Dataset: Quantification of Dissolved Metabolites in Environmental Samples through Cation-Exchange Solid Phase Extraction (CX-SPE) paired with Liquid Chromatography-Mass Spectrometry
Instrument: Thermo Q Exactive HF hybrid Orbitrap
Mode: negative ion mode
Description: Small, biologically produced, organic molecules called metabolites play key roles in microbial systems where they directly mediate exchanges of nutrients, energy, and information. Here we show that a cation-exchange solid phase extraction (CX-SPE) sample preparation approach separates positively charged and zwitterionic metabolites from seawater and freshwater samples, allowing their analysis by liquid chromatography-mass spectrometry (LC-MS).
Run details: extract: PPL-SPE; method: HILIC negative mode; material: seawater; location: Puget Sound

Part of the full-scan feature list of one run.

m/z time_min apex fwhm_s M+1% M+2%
61.027 13.54 7.7e4 20 - -
114.935 13.60 1.0e5 20 - -
61.017 13.60 6.4e4 5 - -
336.328 13.60 5.2e4 102 - -
212.133 13.62 6.8e4 32 - -
257.939 13.64 4.3e4 25 - -
139.006 13.67 1.1e5 59 - -
212.015 13.67 5.0e4 14 - -
155.035 13.67 4.5e4 17 - -
212.876 13.67 4.3e4 10 - -
61.115 13.68 9.0e4 15 - -
110.024 13.68 6.2e4 52 - -
61.017 13.72 2.8e5 4 - -
212.236 13.72 5.8e4 11 - -
146.054 13.77 6.1e4 23 - -
108.032 13.77 4.3e4 36 - -
124.051 13.78 2.2e5 6 - -
178.062 13.78 6.2e4 27 - -
230.105 13.78 6.1e4 10 - -
180.957 13.78 5.8e4 45 - -
176.057 13.80 4.3e4 13 - -
250.037 13.81 4.3e4 22 - -
281.052 13.83 7.5e4 17 - -
61.115 13.85 1.2e5 22 - -
61.027 13.85 7.3e4 11 - -
157.011 13.85 5.8e4 38 - -
61.017 13.86 1.4e5 9 - -
116.927 13.90 1.3e5 41 - -
74.993 13.94 1.6e5 96 - -
61.027 13.96 5.7e4 14 - -
314.886 13.96 5.7e4 25 - -
61.115 14.03 1.1e5 4 - -
122.035 14.06 3.4e5 35 - -
156.056 14.06 7.2e4 27 - -
117.045 14.06 5.2e4 17 - -
210.059 14.07 2.0e5 27 - -
212.019 14.07 7.7e4 46 - -
354.878 14.07 5.5e4 12 - -
212.877 14.07 5.1e4 42 - -
211.277 14.09 4.7e4 47 - -
141.000 14.11 1.6e5 55 - -
414.846 14.11 4.3e4 24 - -
100.039 14.12 1.2e5 284 - -
85.040 14.12 9.3e4 147 - -
93.020 14.12 5.5e4 8 - -
138.066 14.14 1.9e5 25 - -
97.040 14.14 1.7e5 103 - -
149.046 14.14 1.7e5 40 - -
172.062 14.14 1.5e5 11 - -
161.046 14.14 1.5e5 20 - -
202.073 14.14 1.4e5 25 - -
160.051 14.14 1.4e5 18 - -
116.024 14.14 1.4e5 11 - -
146.035 14.14 1.3e5 7 - -
111.019 14.14 1.1e5 62 - -
210.078 14.14 1.1e5 18 - -
166.062 14.14 1.1e5 73 - -
89.013 14.14 1.0e5 19 - -
185.083 14.14 9.3e4 11 - -
165.077 14.14 9.1e4 26 - -
188.057 14.14 9.1e4 11 - -
119.060 14.14 8.5e4 26 - -
108.039 14.14 8.2e4 25 - -
138.030 14.14 8.2e4 23 - -
193.073 14.14 7.6e4 11 - -
212.131 14.14 7.5e4 29 - -
142.040 14.14 7.5e4 21 - -
174.067 14.14 7.4e4 18 - -
104.024 14.14 7.3e4 16 - -
196.062 14.14 7.2e4 15 - -
174.078 14.14 7.0e4 15 - -
204.089 14.14 7.0e4 14 - -
150.030 14.14 7.0e4 47 - -
169.051 14.14 6.9e4 7 - -
76.003 14.14 6.3e4 69 - -
230.105 14.14 5.7e4 40 - -
176.057 14.14 5.3e4 16 - -
232.084 14.14 5.1e4 26 - -
158.035 14.14 5.0e4 50 - -
176.046 14.14 4.8e4 37 - -
227.105 14.14 4.6e4 16 - -
172.070 14.14 4.5e4 21 - -
94.040 14.14 4.3e4 37 - -
201.078 14.16 1.1e5 6 - -
216.089 14.16 1.1e5 17 - -
120.019 14.16 8.8e4 19 - -
162.078 14.16 5.9e4 19 - -
176.082 14.16 5.7e4 16 - -
95.060 14.16 4.7e4 31 - -
114.935 14.17 8.7e4 11 - -
116.958 14.17 6.0e4 50 - -
226.073 14.17 4.9e4 27 - -
211.912 14.19 6.2e4 7 - -
227.051 14.19 5.7e4 18 - -
115.050 14.19 4.2e4 71 - -
125.899 14.20 5.8e4 40 - -
114.019 14.22 1.3e5 62 - -
212.016 14.22 6.8e4 24 - -
61.115 14.24 1.7e5 10 - -
108.019 14.25 1.7e5 20 - -
135.030 14.25 7.5e4 21 - -
147.019 14.25 6.6e4 43 - -
143.035 14.25 5.1e4 19 - -
120.971 14.27 2.2e5 31 - -
149.008 14.27 1.4e5 34 - -
61.027 14.27 7.4e4 20 - -
168.077 14.27 4.5e4 15 - -
241.084 14.28 4.6e4 21 - -
143.070 14.28 4.4e4 62 - -
200.986 14.30 7.2e4 17 - -
122.035 14.32 2.9e5 15 - -
61.115 14.32 1.3e5 7 - -
132.867 14.32 7.0e4 35 - -
199.073 14.32 5.1e4 39 - -
198.954 14.32 4.7e4 34 - -
61.017 14.33 3.0e5 4 - -
211.912 14.33 7.8e4 13 - -
328.925 14.35 9.9e4 58 - -
354.879 14.35 4.5e4 23 - -
189.040 14.37 1.5e5 10 - -
129.030 14.37 8.9e4 136 - -
254.919 14.37 8.7e4 21 - -
376.861 14.37 5.2e4 23 - -
171.030 14.37 4.4e4 9 - -
229.084 14.37 4.3e4 29 - -
135.055 14.38 9.3e4 49 - -
143.107 14.45 1.1e5 601 - -
212.235 14.45 5.6e4 12 - -
139.937 14.45 5.1e4 16 - -
61.027 14.46 5.6e4 13 - -
125.899 14.46 5.2e4 11 - -
203.056 14.48 1.5e5 13 - -
250.948 14.50 2.3e5 53 - -
185.045 14.51 5.8e4 20 - -
232.937 14.54 5.0e4 25 - -
134.985 14.54 4.9e4 17 - -
217.072 14.56 5.5e4 28 - -
125.899 14.56 5.2e4 7 - -
406.903 14.58 1.0e5 26 - -
264.899 14.58 8.5e4 14 - -
110.969 14.58 4.4e4 21 - -
120.971 14.59 3.1e5 23 - -
194.952 14.59 7.2e4 41 - -
215.056 14.59 6.1e4 18 - -
341.088 14.59 5.3e4 11 - -
119.024 14.63 1.1e5 12 - -
139.006 14.63 9.2e4 24 - -
224.906 14.64 1.2e5 16 - -
210.972 14.67 1.5e5 11 - -
270.939 14.67 1.0e5 4 - -
358.841 14.67 8.9e4 3 - -
191.019 14.67 8.9e4 4 - -
260.873 14.67 8.4e4 8 - -
287.078 14.67 6.0e4 7 - -
357.083 14.67 5.0e4 8 - -
371.098 14.67 4.7e4 7 - -
343.067 14.67 4.5e4 5 - -
369.083 14.67 4.3e4 7 - -
138.970 14.69 1.6e5 10 - -
115.075 14.71 1.2e5 64 - -
136.939 14.72 2.2e5 16 - -
114.935 14.72 1.2e5 66 - -
180.942 14.72 9.2e4 18 - -
176.933 14.74 1.6e5 16 - -
96.870 14.74 1.3e5 9 - -
84.008 14.74 1.1e5 19 - -
232.883 14.75 1.8e5 10 - -
81.952 14.75 1.7e5 8 - -
506.969 14.75 1.0e5 6 - -
61.036 14.75 1.0e5 18 - -
316.853 14.77 3.0e5 8 - -
137.940 14.77 2.4e5 76 - -
414.821 14.77 2.2e5 7 - -
198.919 14.77 1.5e5 12 - -
406.016 14.77 1.5e5 11 - -
212.018 14.77 9.3e4 52 - -
311.169 14.77 8.6e4 20 - -
236.884 14.78 3.4e5 10 - -
96.712 14.78 3.2e5 10 - -
97.206 14.78 3.2e5 5 - -
227.044 14.78 1.7e5 12 - -
100.959 14.78 1.7e5 8 - -
141.000 14.78 1.6e5 135 - -
314.865 14.78 1.5e5 6 - -
337.906 14.78 1.5e5 17 - -
412.842 14.78 1.4e5 9 - -
528.951 14.78 1.2e5 12 - -
198.927 14.78 8.2e4 12 - -
95.951 14.80 3.0e5 15 - -
61.115 14.80 2.5e5 12 - -
336.859 14.80 2.5e5 14 - -
120.937 14.80 2.3e5 16 - -
134.915 14.80 2.2e5 15 - -
176.997 14.80 1.9e5 8 - -
136.952 14.80 1.3e5 10 - -
258.878 14.80 1.2e5 11 - -
96.712 14.80 1.1e5 9 - -
217.909 14.80 9.4e4 8 - -
212.133 14.80 8.6e4 50 - -
194.977 14.80 7.9e4 9 - -
